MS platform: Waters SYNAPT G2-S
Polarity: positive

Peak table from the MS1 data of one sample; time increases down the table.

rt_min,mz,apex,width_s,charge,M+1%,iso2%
7.15,174.008,1.0e2,6,-,-,-
7.16,209.925,2.9e2,14,-,-,-
7.16,140.063,2.9e2,10,-,-,-
7.16,218.136,1.4e2,11,-,-,-
7.16,107.079,8.3e1,11,-,-,-
7.18,192.943,4.1e2,18,-,-,-
7.18,142.961,3.4e2,10,-,-,-
7.18,216.126,2.8e2,17,-,-,-
7.18,273.168,1.8e2,13,-,-,-
7.18,307.859,1.2e2,7,-,-,-
7.18,236.937,1.1e2,10,-,-,-
7.19,118.059,1.8e2,15,-,-,-
7.20,150.121,1.5e2,15,-,-,-
7.20,90.969,1.2e2,4,-,-,-
7.21,156.037,3.7e2,19,-,-,-
7.21,111.962,2.6e2,5,-,-,-
7.21,534.326,1.8e2,3,-,-,-
7.21,158.956,1.4e2,4,-,-,-
7.23,284.238,3.1e2,20,-,-,-
7.23,177.122,2.3e2,20,-,-,-
7.23,309.187,2.1e2,21,-,-,-
7.24,413.273,3.9e2,11,-,-,-
7.24,279.863,2.1e2,8,-,-,-
7.24,229.104,1.8e2,6,-,-,-
7.25,318.231,2.9e2,4,-,-,-
7.25,585.307,2.5e2,4,-,-,-
7.25,105.947,2.3e2,4,-,-,-
7.25,157.997,1.3e2,8,-,-,-
7.27,284.294,3.7e2,12,-,-,-
7.27,174.144,3.1e2,9,-,-,-
7.27,99.963,2.0e2,13,-,-,-
7.27,122.054,1.7e2,9,-,-,-
7.27,134.936,8.7e1,5,-,-,-
7.28,151.917,3.3e2,9,-,-,-
7.28,227.123,1.2e2,8,-,-,-
7.30,277.093,1.6e2,9,-,-,-
7.30,117.929,1.5e2,11,-,-,-
7.30,197.071,1.5e2,6,-,-,-
7.30,247.888,1.5e2,16,-,-,-
7.30,130.003,1.4e2,7,-,-,-
7.30,136.925,1.2e2,10,-,-,-
7.31,138.982,2.3e2,13,-,-,-
7.31,95.967,1.6e2,11,-,-,-
7.31,225.106,1.1e2,8,-,-,-
7.33,170.091,2.8e2,54,-,-,-
7.33,127.025,2.8e2,7,-,-,-
7.33,172.128,2.1e2,12,-,-,-
7.33,199.146,2.1e2,13,-,-,-
7.33,613.360,1.8e2,8,-,-,-
7.33,109.963,1.5e2,9,-,-,-
7.33,164.137,1.3e2,9,-,-,-
7.37,184.107,2.5e2,6,-,-,-
7.37,199.090,2.3e2,14,-,-,-
7.37,187.122,1.7e2,28,-,-,-
7.38,181.928,3.1e2,24,-,-,-
7.38,161.091,2.8e2,7,-,-,-
7.38,429.250,2.1e2,18,-,-,-
7.38,231.118,1.1e2,11,-,-,-
7.40,133.080,1.9e2,5,-,-,-
7.41,114.960,2.5e2,14,-,-,-
7.41,208.940,2.3e2,35,-,-,-
7.41,181.103,2.1e2,23,-,-,-
7.41,293.110,1.8e2,9,-,-,-
7.41,231.098,1.6e2,10,-,-,-
7.43,944.373,2.1e2,16,-,-,-
7.43,171.093,1.6e2,10,-,-,-
7.43,199.176,1.6e2,9,-,-,-
7.45,366.143,2.9e2,14,-,-,-
7.46,131.944,2.3e2,12,-,-,-
7.46,127.973,2.0e2,23,-,-,-
7.46,236.937,1.9e2,25,-,-,-
7.46,133.057,1.8e2,6,-,-,-
7.48,151.916,3.5e2,10,-,-,-
7.48,237.146,2.2e2,4,-,-,-
7.49,116.970,4.6e2,8,-,-,-
7.49,384.270,1.3e2,5,-,-,-
7.51,348.242,2.5e2,4,-,-,-
7.52,158.184,4.4e2,8,-,-,-
7.53,302.080,2.7e2,12,-,-,-
7.53,214.137,2.1e2,25,-,-,-
7.53,178.064,1.2e2,8,-,-,-
7.58,163.033,2.9e2,8,-,-,-
7.58,97.955,2.7e2,10,-,-,-
7.58,170.973,1.1e2,18,-,-,-
7.61,179.059,4.3e2,10,-,-,-
7.61,201.884,2.5e2,13,-,-,-
7.61,287.128,2.3e2,8,-,-,-
7.61,191.940,2.3e2,10,-,-,-
7.61,218.924,1.8e2,31,-,-,-
7.61,261.131,1.7e2,9,-,-,-
7.63,117.084,3.4e2,8,-,-,-
7.63,285.131,3.0e2,24,-,-,-
7.63,148.070,2.3e2,8,-,-,-
7.65,99.962,2.1e2,16,-,-,-
7.65,209.114,1.5e2,10,-,-,-
7.68,135.037,4.6e2,15,-,-,-
7.68,114.965,2.9e2,50,-,-,-
7.68,291.114,2.7e2,13,-,-,-
7.68,118.080,2.2e2,38,-,-,-
7.68,143.952,1.8e2,20,-,-,-
